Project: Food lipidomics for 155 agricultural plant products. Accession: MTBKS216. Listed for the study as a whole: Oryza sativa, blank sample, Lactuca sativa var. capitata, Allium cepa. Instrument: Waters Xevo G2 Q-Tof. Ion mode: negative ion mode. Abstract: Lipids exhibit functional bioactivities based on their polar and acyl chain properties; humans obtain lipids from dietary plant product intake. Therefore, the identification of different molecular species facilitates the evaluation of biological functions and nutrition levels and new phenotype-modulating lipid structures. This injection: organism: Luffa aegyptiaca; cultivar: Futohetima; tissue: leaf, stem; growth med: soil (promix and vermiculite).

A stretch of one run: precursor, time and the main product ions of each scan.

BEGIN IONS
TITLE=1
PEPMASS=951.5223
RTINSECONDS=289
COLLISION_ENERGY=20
951.515 100
555.188 40
540.159 22
556.198 15
905.513 13
554.177 10
541.169 9
557.193 7
627.209 6
906.511 5
626.202 5
541.114 4
542.167 4
567.195 3
568.196 3
628.229 3
907.508 3
553.183 3
553.157 2
569.184 2
550.197 1
908.533 1
END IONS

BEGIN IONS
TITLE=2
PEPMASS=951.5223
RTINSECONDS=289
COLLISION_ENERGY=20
951.515 100
555.190 37
540.166 17
556.188 16
554.176 10
627.206 8
905.512 8
557.190 8
541.163 6
907.512 6
626.208 5
628.187 4
569.194 4
906.523 4
932.277 4
589.970 3
542.171 2
553.174 2
557.221 2
551.192 2
609.230 2
629.234 2
END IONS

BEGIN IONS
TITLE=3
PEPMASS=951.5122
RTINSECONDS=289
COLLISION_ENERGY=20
951.517 100
555.188 46
556.193 30
540.164 27
905.510 12
627.197 12
541.171 11
557.198 10
628.217 9
554.185 6
626.212 5
542.158 4
627.225 4
626.180 4
907.509 4
906.517 2
598.223 2
909.541 2
568.172 2
595.184 2
555.299 2
553.169 2
END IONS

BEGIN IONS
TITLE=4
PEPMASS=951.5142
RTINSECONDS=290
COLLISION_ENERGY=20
951.510 100
555.186 38
540.169 23
556.197 19
906.513 13
554.180 12
626.205 10
557.193 6
542.158 6
907.519 6
541.169 5
905.519 4
525.178 4
569.193 4
570.201 3
553.160 3
627.191 3
594.194 3
906.669 3
627.221 3
874.481 3
628.215 2
END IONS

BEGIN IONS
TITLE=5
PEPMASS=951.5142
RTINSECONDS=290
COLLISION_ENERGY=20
951.509 100
555.181 23
556.192 17
627.206 15
554.178 14
540.168 10
626.209 7
628.209 6
557.219 6
906.524 6
909.553 5
541.172 4
550.177 4
522.195 3
497.178 3
595.562 3
890.478 3
567.178 2
905.462 2
523.239 2
908.550 2
559.636 2
END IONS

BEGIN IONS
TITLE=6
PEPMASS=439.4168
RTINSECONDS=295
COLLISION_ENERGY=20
393.407 100
394.404 49
392.367 4
394.289 3
392.392 3
395.425 3
389.385 3
421.403 3
115.960 3
345.737 2
395.469 2
END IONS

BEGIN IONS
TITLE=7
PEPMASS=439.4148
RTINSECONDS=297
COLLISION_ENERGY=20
393.414 100
439.420 94
392.385 17
394.415 17
391.398 10
389.371 6
421.408 4
394.919 3
374.442 3
END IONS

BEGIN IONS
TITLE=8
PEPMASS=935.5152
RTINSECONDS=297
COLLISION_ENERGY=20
935.523 100
541.205 35
542.211 18
526.189 12
540.215 11
613.232 11
890.513 8
612.229 7
612.266 7
889.492 6
527.198 5
891.513 3
536.209 3
509.190 3
892.517 2
599.235 2
612.331 2
612.422 2
543.221 2
191.957 2
525.916 2
493.571 2
END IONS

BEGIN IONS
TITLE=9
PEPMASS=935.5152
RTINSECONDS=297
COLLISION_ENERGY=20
935.519 100
541.201 22
542.200 8
613.228 7
889.545 7
542.232 6
540.195 5
890.529 5
543.229 5
527.194 5
526.199 5
889.482 3
484.201 3
615.241 2
614.240 2
543.342 2
526.170 2
612.230 2
891.528 1
612.179 1
581.236 1
890.593 1
END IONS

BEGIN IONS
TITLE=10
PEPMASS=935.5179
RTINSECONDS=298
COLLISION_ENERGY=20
935.513 100
541.211 29
542.205 12
543.204 11
527.194 10
889.521 9
526.182 8
540.189 6
613.223 6
891.515 4
542.240 4
613.256 4
890.508 3
614.219 3
526.212 2
612.235 2
563.183 2
488.182 1
515.152 1
666.434 1
691.337 1
536.210 1
END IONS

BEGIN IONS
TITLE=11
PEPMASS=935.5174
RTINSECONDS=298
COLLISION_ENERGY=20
935.518 100
526.197 16
541.202 14
541.231 12
889.497 9
540.191 7
537.203 4
613.219 4
542.214 4
891.524 3
614.223 3
543.210 2
614.255 2
527.191 2
933.493 2
355.083 2
564.178 2
597.223 2
510.183 2
613.254 2
612.236 2
890.526 2
END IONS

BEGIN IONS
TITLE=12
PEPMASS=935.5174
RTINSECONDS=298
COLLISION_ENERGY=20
935.516 100
541.208 23
542.214 11
281.347 11
889.507 9
526.213 8
540.207 7
526.182 6
543.190 5
537.217 5
890.516 4
613.230 3
891.497 3
891.545 2
580.197 2
933.515 2
677.844 2
581.178 1
278.233 1
482.183 1
642.655 1
161.056 1
END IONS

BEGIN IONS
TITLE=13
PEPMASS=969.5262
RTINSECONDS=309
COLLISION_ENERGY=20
585.201 100
586.223 84
587.189 68
864.506 65
952.549 63
880.519 53
556.212 53
555.191 50
953.536 47
907.529 41
515.191 39
865.510 38
557.220 35
513.170 27
867.446 27
866.520 24
602.201 24
954.499 23
879.634 22
905.478 21
512.161 21
524.202 20
END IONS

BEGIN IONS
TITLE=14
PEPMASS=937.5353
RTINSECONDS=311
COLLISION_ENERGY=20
937.538 100
541.213 38
542.212 15
526.192 10
892.547 9
891.534 8
543.212 8
612.223 8
527.191 7
540.210 7
460.376 7
613.205 5
613.247 5
526.169 4
615.237 2
554.810 2
893.550 2
528.175 2
614.244 2
483.193 2
538.195 1
537.211 1
END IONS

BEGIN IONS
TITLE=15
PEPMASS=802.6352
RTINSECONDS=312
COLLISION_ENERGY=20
802.643 100
110.987 32
391.196 2
224.076 2
488.813 2
411.382 1
152.996 1
256.236 1
742.580 1
741.484 1
255.226 1
279.239 1
391.237 1
390.233 1
END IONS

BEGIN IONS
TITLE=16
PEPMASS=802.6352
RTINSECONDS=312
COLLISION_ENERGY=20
802.637 100
110.986 28
111.095 6
110.970 6
279.235 3
111.049 2
428.712 2
744.535 2
398.702 1
168.061 1
462.858 1
318.943 1
742.540 1
358.845 1
738.637 1
END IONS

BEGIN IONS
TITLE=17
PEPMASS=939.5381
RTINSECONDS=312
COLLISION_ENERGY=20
939.539 100
937.534 45
541.211 27
542.214 24
543.211 15
526.186 10
892.527 10
527.194 8
614.239 8
893.531 5
613.233 5
528.190 5
540.198 5
615.235 4
544.215 3
612.234 3
894.528 2
891.550 2
891.508 2
539.213 2
537.216 1
536.208 1
END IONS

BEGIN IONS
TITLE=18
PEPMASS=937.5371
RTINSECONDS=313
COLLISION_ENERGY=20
937.537 100
541.212 29
542.213 13
526.187 13
891.533 6
540.207 6
613.231 5
543.219 5
527.190 5
892.531 5
612.222 4
893.541 3
614.238 3
528.196 2
539.205 1
483.208 1
536.208 1
538.206 1
484.212 1
615.232 1
582.213 1
595.217 1
END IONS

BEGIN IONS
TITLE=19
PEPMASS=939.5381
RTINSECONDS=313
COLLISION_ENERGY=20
939.540 100
937.538 54
541.211 32
542.214 29
543.214 16
527.191 13
526.191 12
892.539 10
528.187 9
893.538 7
540.206 7
614.232 7
613.226 6
544.209 5
612.225 5
891.532 4
615.228 3
894.534 2
537.231 2
937.407 2
539.188 2
529.198 1
END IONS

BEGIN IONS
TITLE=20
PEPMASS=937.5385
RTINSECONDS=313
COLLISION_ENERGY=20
937.537 100
541.211 29
542.212 13
526.189 12
891.529 7
892.529 6
543.213 6
540.202 6
527.191 6
612.226 5
613.233 5
893.538 3
614.234 3
528.187 2
483.210 1
537.216 1
595.219 1
615.233 1
563.191 1
539.193 1
596.234 1
468.184 1
END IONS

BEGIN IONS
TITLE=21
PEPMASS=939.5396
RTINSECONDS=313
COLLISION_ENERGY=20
939.539 100
937.539 48
542.214 30
541.211 28
543.212 16
526.187 12
527.191 12
892.534 11
613.230 7
893.538 7
528.191 6
614.232 6
540.210 5
612.223 4
544.217 4
615.237 4
891.533 4
894.549 3
539.203 2
537.215 2
529.191 2
596.224 1
END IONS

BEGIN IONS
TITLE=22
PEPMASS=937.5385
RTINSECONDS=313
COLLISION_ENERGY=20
937.539 100
541.213 25
542.216 13
526.190 11
891.533 8
892.540 6
540.209 6
527.191 5
612.225 5
613.233 5
543.215 5
893.543 3
614.236 3
528.191 2
539.193 1
537.214 1
483.201 1
615.234 1
563.201 1
509.177 1
595.220 1
END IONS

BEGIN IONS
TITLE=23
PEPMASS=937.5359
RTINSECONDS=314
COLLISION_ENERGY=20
937.535 100
541.210 30
542.213 13
526.187 11
891.529 8
892.532 6
540.203 6
613.231 5
527.191 5
543.212 5
612.225 5
893.531 4
614.233 3
528.189 2
539.196 1
537.217 1
595.216 1
483.203 1
615.236 1
563.200 1
536.207 1
538.214 1
END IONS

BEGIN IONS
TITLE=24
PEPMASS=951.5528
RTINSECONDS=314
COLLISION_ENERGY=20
951.553 100
541.210 29
542.219 16
526.193 7
892.511 5
540.197 5
527.181 4
613.233 3
891.508 3
597.215 3
891.566 3
543.209 3
612.220 3
528.181 3
893.530 3
483.224 2
614.243 2
468.178 2
556.193 2
538.209 1
934.996 1
563.185 1
END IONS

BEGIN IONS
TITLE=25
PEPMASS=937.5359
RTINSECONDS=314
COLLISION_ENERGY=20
937.535 100
541.210 27
542.212 13
526.187 12
891.529 8
540.203 6
892.535 6
527.189 5
612.225 5
613.232 5
543.213 5
893.535 4
614.232 3
528.189 2
539.203 2
537.216 1
483.207 1
536.211 1
615.240 1
595.222 1
509.185 1
468.180 1
END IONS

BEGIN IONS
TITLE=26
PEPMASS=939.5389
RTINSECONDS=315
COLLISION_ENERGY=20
939.539 100
937.536 55
541.211 29
542.214 26
543.212 15
527.192 12
892.534 11
526.188 11
893.533 8
613.230 7
614.232 6
528.192 6
540.206 6
544.218 5
891.530 5
612.225 3
615.235 3
894.542 3
539.199 2
537.213 2
529.185 2
538.220 1
END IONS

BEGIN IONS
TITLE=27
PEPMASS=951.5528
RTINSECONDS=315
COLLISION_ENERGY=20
951.554 100
541.216 24
526.191 16
542.217 12
540.186 6
613.225 6
891.531 6
527.174 4
527.206 4
483.207 4
543.221 3
892.552 3
612.252 3
612.216 3
458.908 3
468.179 3
484.225 3
892.848 2
893.532 2
892.504 2
528.202 2
543.191 1
END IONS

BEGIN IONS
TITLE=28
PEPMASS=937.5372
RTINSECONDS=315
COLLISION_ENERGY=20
937.536 100
541.211 28
542.214 13
526.188 11
891.532 8
892.534 6
540.204 6
527.189 5
543.213 5
613.229 5
612.225 5
893.536 3
614.235 3
528.190 2
539.200 1
537.214 1
615.235 1
483.206 1
536.213 1
595.226 1
538.219 1
509.185 1
END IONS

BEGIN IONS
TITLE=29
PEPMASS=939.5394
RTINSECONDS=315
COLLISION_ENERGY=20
939.541 100
937.538 51
542.214 30
541.212 30
543.213 18
526.189 12
527.193 12
892.534 11
540.203 8
893.536 7
613.229 7
528.190 7
614.231 6
891.532 5
544.216 4
612.228 4
615.239 3
894.542 3
539.204 2
529.190 2
537.213 2
538.220 1
END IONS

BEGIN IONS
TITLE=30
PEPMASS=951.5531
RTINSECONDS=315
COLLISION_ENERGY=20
951.550 100
541.211 29
542.211 15
891.524 11
526.191 11
540.203 6
527.187 5
892.542 4
543.234 4
528.197 4
613.237 4
612.230 3
543.201 3
483.207 3
891.658 2
539.215 2
563.200 2
495.185 2
614.229 2
893.522 2
555.213 1
595.217 1
END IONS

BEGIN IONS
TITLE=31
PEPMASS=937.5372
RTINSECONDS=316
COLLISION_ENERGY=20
937.536 100
541.211 27
542.214 13
526.188 11
891.532 7
540.204 6
892.534 6
543.215 5
527.190 5
613.230 5
612.227 5
893.537 3
614.234 3
528.186 2
539.204 1
537.217 1
536.206 1
595.226 1
483.205 1
615.238 1
509.186 1
538.216 1
END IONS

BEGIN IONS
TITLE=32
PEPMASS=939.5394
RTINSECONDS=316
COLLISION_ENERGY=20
939.542 100
937.539 53
542.214 30
541.212 28
543.214 16
527.192 12
526.188 11
892.538 11
528.189 8
613.231 8
893.539 8
540.205 7
614.232 6
544.214 5
891.531 4
612.230 4
894.538 3
615.236 3
539.200 3
529.190 2
537.211 1
538.219 1
END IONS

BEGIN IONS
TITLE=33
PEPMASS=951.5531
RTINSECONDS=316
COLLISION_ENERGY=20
951.555 100
541.211 29
542.217 12
540.201 11
526.191 8
892.538 6
612.223 5
613.239 5
527.185 4
891.535 3
543.210 3
528.199 2
484.229 2
483.200 2
539.196 2
893.532 2
614.230 2
525.160 1
497.576 1
556.198 1
891.965 1
595.230 1
END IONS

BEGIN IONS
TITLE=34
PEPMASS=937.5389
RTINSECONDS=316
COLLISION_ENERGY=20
937.537 100
541.211 27
542.215 12
526.188 11
891.531 8
540.204 6
613.231 6
892.534 6
527.190 5
543.214 5
612.227 5
893.536 3
614.234 3
528.187 2
539.198 2
537.213 1
615.232 1
483.201 1
536.215 1
563.190 1
595.219 1
538.216 1
END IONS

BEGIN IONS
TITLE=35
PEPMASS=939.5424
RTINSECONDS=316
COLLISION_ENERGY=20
939.538 100
937.535 50
542.214 29
541.211 28
543.212 16
526.190 12
527.191 12
892.535 11
893.534 8
613.229 8
528.189 8
540.205 7
614.229 6
544.214 5
891.528 4
612.224 4
894.537 3
615.235 3
538.214 2
539.199 2
537.208 2
529.192 1
END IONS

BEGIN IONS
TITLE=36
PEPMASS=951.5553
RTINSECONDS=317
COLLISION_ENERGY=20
951.556 100
541.214 29
526.203 8
542.211 8
540.199 7
891.537 7
526.175 6
527.189 6
892.537 5
612.234 5
893.538 5
543.215 4
483.206 4
613.244 3
613.204 2
484.221 2
525.166 1
539.193 1
614.224 1
615.234 1
495.212 1
537.208 1
END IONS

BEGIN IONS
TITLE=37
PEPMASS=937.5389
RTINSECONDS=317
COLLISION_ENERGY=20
937.537 100
541.212 25
542.213 12
526.187 10
891.532 7
540.204 6
892.534 5
527.192 5
543.214 5
612.225 5
613.229 5
893.531 3
614.232 2
528.188 2
539.194 1
537.219 1
483.203 1
595.224 1
615.230 1
536.207 1
582.211 1
538.216 1
END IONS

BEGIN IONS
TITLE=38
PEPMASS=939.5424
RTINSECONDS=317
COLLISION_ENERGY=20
939.539 100
937.537 49
542.214 30
541.211 29
543.211 16
527.190 12
526.188 12
892.533 11
613.230 8
893.533 8
528.188 7
614.234 6
540.205 6
544.215 5
891.528 5
612.225 4
894.541 3
615.231 3
539.200 2
537.213 2
529.188 2
538.222 1
END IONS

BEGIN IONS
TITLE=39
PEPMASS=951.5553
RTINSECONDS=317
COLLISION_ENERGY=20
951.557 100
541.213 19
526.192 11
891.528 10
540.207 9
542.221 8
527.199 7
613.226 5
543.219 5
612.222 5
528.191 3
542.187 2
483.207 2
614.251 2
563.193 2
893.532 2
539.218 2
537.211 1
892.542 1
614.217 1
468.193 1
484.216 1
END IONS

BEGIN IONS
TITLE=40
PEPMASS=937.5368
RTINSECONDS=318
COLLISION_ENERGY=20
937.535 100
541.210 27
542.212 13
526.186 11
891.530 8
540.203 6
892.532 5
527.192 5
543.213 5
612.224 5
613.231 5
893.535 3
614.232 3
528.187 3
539.197 2
483.203 1
536.208 1
537.211 1
615.237 1
580.198 1
509.187 1
563.200 1
END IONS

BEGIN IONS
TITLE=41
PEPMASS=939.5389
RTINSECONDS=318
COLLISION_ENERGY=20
939.539 100
937.538 47
541.210 28
542.214 28
543.212 17
526.188 12
527.190 11
892.537 11
893.534 7
540.201 7
528.188 7
614.231 7
613.231 6
612.228 4
544.213 4
891.529 4
894.542 3
615.234 2
529.185 2
539.206 2
537.211 2
484.202 1
END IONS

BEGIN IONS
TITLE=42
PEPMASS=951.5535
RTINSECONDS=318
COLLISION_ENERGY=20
951.554 100
541.209 31
542.217 19
526.195 10
540.202 8
892.524 8
613.227 7
612.229 6
891.528 5
926.014 5
543.208 5
527.199 4
483.210 4
539.207 3
892.617 2
614.228 2
937.080 2
564.222 1
615.210 1
587.156 1
893.544 1
468.179 1
END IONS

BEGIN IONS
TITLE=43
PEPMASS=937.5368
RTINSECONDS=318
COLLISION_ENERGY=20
937.535 100
541.210 28
542.214 14
526.189 12
891.532 8
540.202 6
892.536 6
613.228 5
543.212 5
612.227 5
527.192 5
893.532 3
528.188 2
614.234 2
537.217 1
539.200 1
483.206 1
509.185 1
615.238 1
536.208 1
484.212 1
595.220 1
END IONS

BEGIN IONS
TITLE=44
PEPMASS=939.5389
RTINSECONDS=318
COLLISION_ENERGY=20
939.540 100
937.538 50
541.210 29
542.213 26
543.214 14
526.186 11
527.191 11
892.532 10
540.202 7
893.536 7
614.230 6
613.229 6
528.192 5
891.526 4
544.214 4
612.226 4
894.536 3
615.234 3
539.201 3
529.194 2
537.218 2
483.209 1
END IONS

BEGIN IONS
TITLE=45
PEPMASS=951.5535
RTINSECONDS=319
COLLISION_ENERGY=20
951.544 100
541.203 29
526.186 15
542.216 10
891.512 10
540.207 8
613.227 6
527.197 6
612.227 4
543.207 4
557.230 3
483.201 3
864.625 3
565.191 3
893.533 3
481.162 2
614.243 2
555.187 2
470.193 2
526.230 2
595.220 2
537.206 2
END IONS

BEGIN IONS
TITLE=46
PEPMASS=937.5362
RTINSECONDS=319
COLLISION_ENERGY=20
937.539 100
541.212 27
542.214 12
526.190 11
891.533 8
540.206 6
892.537 5
612.223 5
543.215 5
527.192 5
613.233 4
893.541 3
614.238 3
528.188 2
483.204 1
537.217 1
539.196 1
595.224 1
582.216 1
615.239 1
536.208 1
563.202 1
END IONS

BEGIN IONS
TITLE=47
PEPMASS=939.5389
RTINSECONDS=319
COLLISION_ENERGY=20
939.541 100
937.539 52
541.211 30
542.213 29
526.187 13
543.216 12
527.192 10
892.536 10
893.538 8
528.190 7
613.235 7
540.208 6
614.235 6
891.531 5
612.229 4
615.231 3
544.214 3
894.540 2
539.208 2
538.218 2
529.194 2
468.177 1
END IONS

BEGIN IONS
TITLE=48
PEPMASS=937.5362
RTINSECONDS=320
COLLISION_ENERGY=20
937.537 100
541.211 27
542.215 12
526.188 10
891.536 7
540.203 7
892.538 6
613.228 6
543.212 5
527.190 5
612.227 5
614.239 3
893.539 3
528.189 1
539.196 1
537.214 1
563.201 1
483.207 1
595.226 1
891.800 1
END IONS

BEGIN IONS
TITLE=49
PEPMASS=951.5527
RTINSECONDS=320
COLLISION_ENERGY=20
951.559 100
541.213 38
514.605 15
526.288 9
542.212 9
526.191 8
612.236 8
540.194 8
614.236 7
555.203 7
891.508 7
483.203 6
484.188 5
460.497 5
468.178 4
527.192 4
553.207 3
596.232 3
893.490 3
893.558 3
482.195 3
601.174 2
END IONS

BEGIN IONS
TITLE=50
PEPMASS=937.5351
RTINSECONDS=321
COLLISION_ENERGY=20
937.535 100
541.212 26
542.213 14
526.189 10
891.529 8
540.203 6
892.536 6
543.217 5
527.192 4
612.224 4
613.229 4
893.532 3
614.227 2
528.182 2
539.202 1
483.198 1
537.215 1
595.224 1
615.243 1
484.208 1
563.200 1
554.216 1
END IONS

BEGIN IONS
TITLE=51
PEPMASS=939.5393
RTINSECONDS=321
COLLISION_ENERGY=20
939.542 100
937.535 51
541.210 26
542.215 23
543.212 15
527.195 12
526.189 10
892.532 9
528.188 9
893.539 7
613.233 6
612.225 6
540.209 6
614.233 5
544.207 4
894.544 3
891.535 3
615.239 2
509.177 1
539.202 1
596.206 1
937.708 1
END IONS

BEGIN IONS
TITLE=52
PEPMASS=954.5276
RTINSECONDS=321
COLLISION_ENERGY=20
954.533 100
952.566 14
544.198 4
894.493 3
483.201 3
511.173 3
538.197 2
526.181 2
542.176 2
468.177 2
470.175 2
539.240 2
564.109 2
614.239 2
624.661 2
554.169 2
582.192 2
527.173 1
540.209 1
541.216 1
543.169 1
574.041 1
END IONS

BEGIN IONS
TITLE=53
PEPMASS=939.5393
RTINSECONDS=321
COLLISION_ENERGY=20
939.541 100
937.536 51
541.211 25
542.215 23
543.215 16
526.191 10
527.196 9
892.534 8
893.542 7
540.207 7
613.226 6
612.219 5
891.516 4
528.184 4
614.227 3
544.214 3
529.183 2
894.531 2
615.234 2
596.237 2
537.215 1
536.201 1
END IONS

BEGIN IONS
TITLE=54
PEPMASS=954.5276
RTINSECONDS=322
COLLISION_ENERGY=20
954.540 100
598.067 10
952.515 9
892.532 6
613.222 5
952.575 5
615.219 4
526.161 3
483.197 2
556.191 2
527.153 2
544.184 2
527.209 2
541.213 2
842.677 2
629.249 2
156.917 2
684.571 2
END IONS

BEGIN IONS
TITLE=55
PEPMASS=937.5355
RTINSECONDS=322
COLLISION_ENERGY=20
937.535 100
541.212 27
526.189 13
542.211 13
891.530 8
543.212 7
613.229 6
540.202 6
892.531 6
612.229 3
527.190 3
528.184 3
893.529 3
614.231 2
537.210 1
277.318 1
612.189 1
539.196 1
509.186 1
536.212 1
483.203 1
544.191 1
END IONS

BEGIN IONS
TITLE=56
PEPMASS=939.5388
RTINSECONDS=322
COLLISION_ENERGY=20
939.538 100
937.528 50
541.208 26
542.209 25
543.218 13
527.195 11
892.531 10
893.540 7
526.182 7
613.236 7
528.185 6
614.230 5
544.211 5
891.541 3
612.221 2
894.535 2
540.190 2
537.222 2
615.233 2
529.198 2
580.204 1
END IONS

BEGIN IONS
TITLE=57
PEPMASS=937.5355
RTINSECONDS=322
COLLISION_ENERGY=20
937.533 100
541.208 25
542.210 12
526.187 11
891.534 7
612.219 5
543.217 5
527.188 5
540.203 5
613.232 4
892.523 4
614.232 3
893.543 2
528.894 2
528.191 1
483.198 1
537.224 1
597.246 1
596.232 1
484.214 1
595.222 1
681.918 1
END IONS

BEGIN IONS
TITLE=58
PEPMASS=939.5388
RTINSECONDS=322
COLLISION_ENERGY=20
939.540 100
937.536 46
542.208 30
541.204 26
543.210 13
526.186 11
892.546 9
527.187 8
893.528 7
613.225 5
937.793 5
528.181 5
540.199 5
614.239 5
891.531 4
602.224 3
612.239 3
816.572 3
537.226 2
894.537 2
544.228 2
483.224 2
END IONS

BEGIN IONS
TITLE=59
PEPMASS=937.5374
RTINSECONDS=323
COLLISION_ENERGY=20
937.537 100
541.215 25
542.220 13
526.186 10
613.234 8
891.531 7
540.201 7
543.212 6
527.195 5
892.536 4
537.205 3
893.530 3
612.230 2
614.234 2
582.212 2
509.190 2
468.183 1
544.215 1
427.368 1
528.185 1
920.668 1
495.198 1
END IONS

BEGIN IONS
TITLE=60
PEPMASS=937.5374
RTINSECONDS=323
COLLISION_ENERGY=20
937.535 100
541.216 32
542.216 16
891.521 9
526.190 7
613.222 5
892.543 5
543.218 5
527.199 4
612.227 3
893.552 3
540.210 2
614.227 2
483.202 1
615.248 1
537.219 1
469.184 1
921.832 1
565.157 1
END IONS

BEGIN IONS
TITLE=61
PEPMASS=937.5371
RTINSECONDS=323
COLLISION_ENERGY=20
937.539 100
541.205 30
542.209 22
526.188 9
891.537 7
613.231 7
540.207 5
612.231 5
543.212 5
892.551 4
528.194 2
564.217 2
527.172 2
527.211 2
537.211 2
893.554 2
612.265 2
539.197 1
580.219 1
468.183 1
582.211 1
908.450 1
END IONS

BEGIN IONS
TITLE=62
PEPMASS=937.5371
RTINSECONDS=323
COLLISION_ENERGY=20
937.543 100
541.213 25
542.208 10
891.526 9
526.194 9
527.194 5
892.538 5
543.207 4
510.201 2
613.224 2
581.165 2
540.189 2
893.518 2
614.221 2
885.321 1
483.217 1
543.916 1
528.175 1
537.213 1
482.214 1
612.227 1
581.211 1
END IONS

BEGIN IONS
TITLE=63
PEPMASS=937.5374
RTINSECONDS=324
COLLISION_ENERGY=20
937.537 100
526.192 23
541.219 22
542.222 12
612.231 8
540.201 7
613.221 5
891.557 5
543.201 3
527.179 3
892.541 3
580.208 2
539.201 2
556.196 2
893.532 2
614.224 2
537.197 1
582.198 1
481.207 1
595.190 1
528.176 1
544.213 1
END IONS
